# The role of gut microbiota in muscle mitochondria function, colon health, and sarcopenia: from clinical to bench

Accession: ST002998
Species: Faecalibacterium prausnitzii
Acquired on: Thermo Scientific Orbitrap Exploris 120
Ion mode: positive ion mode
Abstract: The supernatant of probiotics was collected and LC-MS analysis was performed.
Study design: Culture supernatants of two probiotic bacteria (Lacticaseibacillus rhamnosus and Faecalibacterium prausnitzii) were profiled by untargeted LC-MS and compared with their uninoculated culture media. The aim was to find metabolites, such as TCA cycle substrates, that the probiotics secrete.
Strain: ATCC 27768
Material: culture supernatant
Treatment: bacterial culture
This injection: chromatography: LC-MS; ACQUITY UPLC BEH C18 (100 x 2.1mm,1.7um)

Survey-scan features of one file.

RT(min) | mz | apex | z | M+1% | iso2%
3.96 | 604.8 | 2.6e5 | - | - | -
3.96 | 727.3 | 2.4e5 | - | - | -
3.97 | 535.2 | 3.1e6 | 1 | 20 | -
3.97 | 440.2 | 1.7e6 | - | - | -
3.97 | 274.1 | 1.5e6 | - | - | -
3.97 | 335.2 | 1.3e6 | - | - | -
3.97 | 295.1 | 1.3e6 | - | - | -
3.97 | 704.3 | 1.1e6 | 1 | 33 | -
3.97 | 407.2 | 9.7e5 | - | - | -
3.97 | 676.3 | 8.5e5 | - | - | -
3.97 | 534.3 | 7.1e5 | - | - | -
3.97 | 169.1 | 6.6e5 | - | - | -
3.97 | 722.8 | 6.2e5 | 1 | 48 | -
3.97 | 256.2 | 5.6e5 | - | - | -
3.97 | 792.4 | 4.2e5 | - | - | -
3.97 | 548.2 | 3.6e5 | - | - | -
3.97 | 753.4 | 2.2e5 | - | - | -
3.98 | 700.3 | 1.9e6 | - | - | -
3.98 | 635.3 | 1.8e6 | 1 | 38 | -
3.98 | 660.3 | 1.6e6 | - | - | -
3.98 | 347.2 | 1.2e6 | - | - | -
3.98 | 306.1 | 9.3e5 | - | - | -
3.98 | 511.2 | 6.7e5 | - | - | -
3.98 | 722.3 | 6.4e5 | - | - | -
3.98 | 589.8 | 5.6e5 | - | - | -
3.98 | 829.4 | 5.4e5 | 1 | 58 | -
3.98 | 76.7 | 3.7e5 | - | - | -
3.98 | 538.2 | 3.6e5 | - | - | -
3.98 | 593.3 | 3.3e5 | - | - | -
3.98 | 830.9 | 2.8e5 | - | - | -
3.98 | 656.8 | 2.3e5 | - | - | -
3.98 | 702.3 | 2.2e5 | - | - | -
3.99 | 596.4 | 2.9e6 | - | - | -
3.99 | 612.4 | 1.9e6 | 1 | 40 | -
3.99 | 604.3 | 1.5e6 | 1 | 35 | -
3.99 | 266.1 | 1.4e6 | 1 | 28 | -
3.99 | 589.3 | 9.3e5 | - | - | -
3.99 | 696.0 | 7.4e5 | - | - | -
3.99 | 619.9 | 6.6e5 | - | - | -
3.99 | 695.7 | 5.2e5 | - | - | -
3.99 | 676.9 | 5.2e5 | - | - | -
3.99 | 1043.5 | 4.2e5 | - | - | -
3.99 | 461.2 | 3.9e5 | - | - | -
3.99 | 927.5 | 3.8e5 | - | - | -
3.99 | 1044.0 | 3.2e5 | - | - | -
4.00 | 608.3 | 2.6e6 | - | - | -
4.00 | 403.2 | 2.3e6 | - | - | -
4.00 | 512.2 | 1.9e6 | 1 | 23 | -
4.00 | 316.1 | 1.6e6 | - | - | -
4.00 | 551.3 | 1.2e6 | - | - | -
4.00 | 483.2 | 8.4e5 | - | - | -
4.00 | 649.3 | 8.3e5 | - | - | -
4.00 | 271.1 | 7.8e5 | - | - | -
4.00 | 192.1 | 7.4e5 | - | - | -
4.00 | 78.5 | 7.3e5 | - | - | -
4.00 | 474.3 | 6.9e5 | - | - | -
4.00 | 619.4 | 6.5e5 | 1 | 46 | -
4.00 | 494.3 | 5.4e5 | - | - | -
4.00 | 358.1 | 5.1e5 | - | - | -
4.00 | 740.3 | 4.3e5 | - | - | -
4.00 | 479.3 | 3.9e5 | - | - | -
4.00 | 1051.0 | 3.3e5 | - | - | -
4.00 | 779.4 | 3.2e5 | - | - | -
4.00 | 497.7 | 3.1e5 | - | - | -
4.00 | 1050.5 | 3.1e5 | 1 | 79 | -
4.00 | 704.8 | 2.9e5 | - | - | -
4.00 | 680.8 | 2.7e5 | - | - | -
4.02 | 757.4 | 2.0e6 | 1 | 39 | 12
4.02 | 318.1 | 1.2e6 | - | - | -
4.02 | 325.0 | 1.1e6 | - | - | -
4.02 | 261.1 | 8.8e5 | - | - | -
4.02 | 675.4 | 6.2e5 | - | - | -
4.02 | 838.4 | 4.4e5 | - | - | -
4.02 | 838.9 | 4.1e5 | - | - | -
4.02 | 397.2 | 3.7e5 | - | - | -
4.02 | 366.1 | 3.2e5 | - | - | -
4.02 | 304.7 | 2.6e5 | - | - | -
4.02 | 726.5 | 2.3e5 | - | - | -
4.02 | 74.4 | 2.2e5 | - | - | -
4.02 | 498.3 | 2.2e5 | - | - | -
4.03 | 376.2 | 3.3e6 | 1 | 26 | -
4.03 | 611.3 | 2.5e6 | - | - | -
4.03 | 221.1 | 2.5e6 | - | - | -
4.03 | 878.4 | 2.3e6 | 1 | 35 | -
4.03 | 289.1 | 1.4e6 | 1 | 17 | -
4.03 | 346.2 | 9.5e5 | - | - | -
4.03 | 436.2 | 9.0e5 | - | - | -
4.03 | 528.3 | 7.4e5 | - | - | -
4.03 | 597.8 | 6.6e5 | - | - | -
4.03 | 791.4 | 6.5e5 | - | - | -
4.03 | 629.2 | 5.3e5 | - | - | -
4.03 | 699.8 | 4.5e5 | - | - | -
4.03 | 801.4 | 3.0e5 | - | - | -
4.04 | 275.1 | 3.2e6 | - | - | -
4.04 | 317.2 | 1.9e6 | - | - | -
4.04 | 585.3 | 1.4e6 | - | - | -
4.04 | 345.2 | 1.4e6 | - | - | -
4.04 | 610.3 | 1.0e6 | - | - | -
4.04 | 302.1 | 7.6e5 | - | - | -
4.04 | 544.3 | 6.8e5 | - | - | -
4.04 | 699.3 | 5.3e5 | - | - | -
4.04 | 957.5 | 5.0e5 | - | - | -
4.04 | 827.4 | 4.4e5 | - | - | -
4.04 | 726.3 | 4.0e5 | - | - | -
4.04 | 749.3 | 3.6e5 | - | - | -
4.04 | 325.7 | 3.6e5 | - | - | -
4.04 | 703.3 | 3.2e5 | - | - | -
4.04 | 773.4 | 2.8e5 | 1 | 53 | -
4.04 | 567.3 | 2.4e5 | - | - | -
4.05 | 716.3 | 3.4e6 | 1 | 33 | 13
4.05 | 414.2 | 3.1e6 | - | - | -
4.05 | 587.8 | 2.6e6 | - | - | -
4.05 | 361.2 | 2.3e6 | - | - | -
4.05 | 517.3 | 1.7e6 | - | - | -
4.05 | 456.2 | 1.5e6 | 1 | 48 | -
4.05 | 557.2 | 1.2e6 | 1 | 40 | -
4.05 | 191.1 | 1.2e6 | - | - | -
4.05 | 414.7 | 1.1e6 | - | - | -
4.05 | 332.1 | 9.7e5 | - | - | -
4.05 | 444.2 | 8.5e5 | - | - | -
4.05 | 1027.5 | 7.1e5 | 1 | 58 | -
4.05 | 685.0 | 5.0e5 | - | - | -
4.05 | 480.2 | 4.5e5 | - | - | -
4.05 | 652.8 | 3.4e5 | - | - | -
4.05 | 278.1 | 2.5e5 | - | - | -
4.05 | 765.9 | 2.3e5 | - | - | -
4.06 | 359.2 | 3.4e6 | - | - | -
4.06 | 535.2 | 3.3e6 | 1 | 22 | -
4.06 | 418.1 | 2.7e6 | - | - | -
4.06 | 582.8 | 1.8e6 | - | - | -
4.06 | 227.7 | 1.3e6 | - | - | -
4.06 | 1151.6 | 1.2e6 | 1 | 73 | 19
4.06 | 460.3 | 1.1e6 | - | - | -
4.06 | 176.1 | 9.8e5 | - | - | -
4.06 | 211.1 | 9.4e5 | - | - | -
4.06 | 609.3 | 8.6e5 | - | - | -
4.06 | 1027.0 | 8.4e5 | 1 | 62 | -
4.06 | 440.1 | 8.2e5 | - | - | -
4.06 | 470.2 | 7.8e5 | - | - | -
4.06 | 473.2 | 7.2e5 | - | - | -
4.06 | 72.1 | 6.6e5 | - | - | -
4.06 | 993.5 | 5.0e5 | 1 | 41 | -
4.06 | 426.2 | 4.8e5 | - | - | -
4.06 | 704.9 | 4.5e5 | - | - | -
4.06 | 689.9 | 4.5e5 | - | - | -
4.06 | 217.1 | 4.1e5 | - | - | -
4.06 | 1021.5 | 3.6e5 | - | - | -
4.06 | 299.1 | 3.5e5 | - | - | -
4.06 | 652.3 | 3.4e5 | - | - | -
4.06 | 595.8 | 3.2e5 | - | - | -
4.06 | 934.0 | 2.3e5 | - | - | -
4.06 | 639.8 | 2.2e5 | - | - | -
4.07 | 375.2 | 3.0e6 | - | - | -
4.07 | 227.1 | 3.0e6 | 1 | 10 | -
4.07 | 943.5 | 2.9e6 | 1 | 39 | 11
4.07 | 687.4 | 1.9e6 | 1 | 38 | -
4.07 | 213.1 | 1.3e6 | - | - | -
4.07 | 307.1 | 9.6e5 | - | - | -
4.07 | 468.3 | 7.3e5 | - | - | -
4.07 | 382.2 | 6.7e5 | - | - | -
4.07 | 751.4 | 6.1e5 | - | - | -
4.07 | 808.4 | 6.0e5 | 1 | 58 | -
4.07 | 300.2 | 5.3e5 | - | - | -
4.07 | 694.4 | 5.0e5 | - | - | -
4.07 | 549.3 | 5.0e5 | - | - | -
4.07 | 409.2 | 4.0e5 | - | - | -
4.07 | 966.5 | 3.9e5 | - | - | -
4.07 | 934.5 | 3.7e5 | - | - | -
4.07 | 147.1 | 3.0e5 | - | - | -
4.07 | 436.7 | 2.9e5 | - | - | -
4.07 | 254.2 | 2.5e5 | - | - | -
4.08 | 413.2 | 2.6e6 | - | - | -
4.08 | 463.2 | 2.4e6 | 1 | 12 | -
4.08 | 173.1 | 1.4e6 | 1 | 17 | -
4.08 | 447.2 | 1.4e6 | - | - | -
4.08 | 433.2 | 1.1e6 | - | - | -
4.08 | 600.3 | 1.0e6 | - | - | -
4.08 | 312.2 | 8.7e5 | - | - | -
4.08 | 401.2 | 8.1e5 | - | - | -
4.08 | 733.3 | 6.3e5 | - | - | -
4.08 | 412.2 | 6.1e5 | - | - | -
4.08 | 635.3 | 5.8e5 | - | - | -
4.08 | 584.3 | 5.8e5 | - | - | -
4.08 | 701.3 | 5.6e5 | - | - | -
4.08 | 363.1 | 5.5e5 | - | - | -
4.08 | 807.4 | 5.3e5 | - | - | -
4.08 | 694.9 | 3.9e5 | - | - | -
4.08 | 751.9 | 3.8e5 | - | - | -
4.08 | 234.6 | 3.7e5 | - | - | -
4.09 | 315.2 | 2.7e6 | - | - | -
4.09 | 844.4 | 2.6e6 | 1 | 39 | 10
4.09 | 530.2 | 1.6e6 | 1 | 25 | -
4.09 | 394.1 | 9.4e5 | - | - | -
4.09 | 682.9 | 7.8e5 | 1 | 38 | -
4.09 | 71.8 | 6.6e5 | - | - | -
4.09 | 534.2 | 6.6e5 | - | - | -
4.09 | 794.4 | 6.3e5 | 1 | 45 | -
4.09 | 72.6 | 6.1e5 | - | - | -
4.09 | 463.6 | 5.0e5 | - | - | -
4.09 | 794.9 | 4.5e5 | - | - | -
